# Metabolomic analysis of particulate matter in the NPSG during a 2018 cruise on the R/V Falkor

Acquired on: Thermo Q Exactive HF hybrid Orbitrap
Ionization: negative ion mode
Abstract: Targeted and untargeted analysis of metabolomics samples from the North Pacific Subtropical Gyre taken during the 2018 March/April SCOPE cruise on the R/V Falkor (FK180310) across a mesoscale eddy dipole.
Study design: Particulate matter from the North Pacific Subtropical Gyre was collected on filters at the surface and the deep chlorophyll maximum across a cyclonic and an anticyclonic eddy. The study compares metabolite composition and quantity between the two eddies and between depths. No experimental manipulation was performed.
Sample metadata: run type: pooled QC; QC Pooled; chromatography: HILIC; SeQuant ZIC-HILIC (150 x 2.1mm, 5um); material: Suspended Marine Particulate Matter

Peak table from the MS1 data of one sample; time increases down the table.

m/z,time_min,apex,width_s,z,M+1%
129.018,7.05,3.7e5,99,-,-
275.150,7.05,1.7e5,15,-,-
60.974,7.05,1.5e5,6,-,-
61.009,7.05,1.5e5,9,-,-
287.114,7.05,1.3e5,17,-,-
130.040,7.06,5.4e5,5,-,-
157.051,7.06,4.3e5,6,-,-
227.129,7.06,1.3e5,6,-,-
182.955,7.06,1.3e5,35,-,-
105.935,7.06,1.0e5,13,-,-
127.075,7.06,9.3e4,16,-,-
60.975,7.08,1.8e5,14,-,-
305.125,7.08,1.2e5,18,-,-
124.121,7.09,1.4e5,8,-,-
191.092,7.09,1.2e5,22,-,-
96.984,7.09,9.1e4,10,-,-
303.903,7.11,1.0e5,5,-,-
117.091,7.11,7.8e4,9,-,-
82.029,7.13,6.0e5,10,-,-
166.054,7.13,5.5e5,367,-,-
60.870,7.13,5.2e5,13,-,-
111.055,7.13,4.1e5,5,-,-
65.997,7.13,4.1e5,26,-,-
97.040,7.13,2.4e5,7,-,-
114.019,7.13,2.4e5,13,-,-
99.019,7.13,1.4e5,11,-,-
74.024,7.13,1.3e5,6,-,-
151.039,7.13,8.9e4,10,-,-
373.187,7.13,8.1e4,6,-,-
345.155,7.14,1.0e5,5,-,-
345.888,7.16,1.4e5,8,-,-
60.016,7.16,1.4e5,9,-,-
103.039,7.16,1.4e5,55,-,-
217.072,7.16,1.3e5,25,-,-
161.045,7.17,3.4e5,89,-,-
117.055,7.17,1.2e5,11,-,-
238.949,7.17,1.2e5,28,-,-
166.050,7.17,9.9e4,12,-,-
80.964,7.20,4.7e5,8,-,-
60.957,7.20,3.1e5,57,-,-
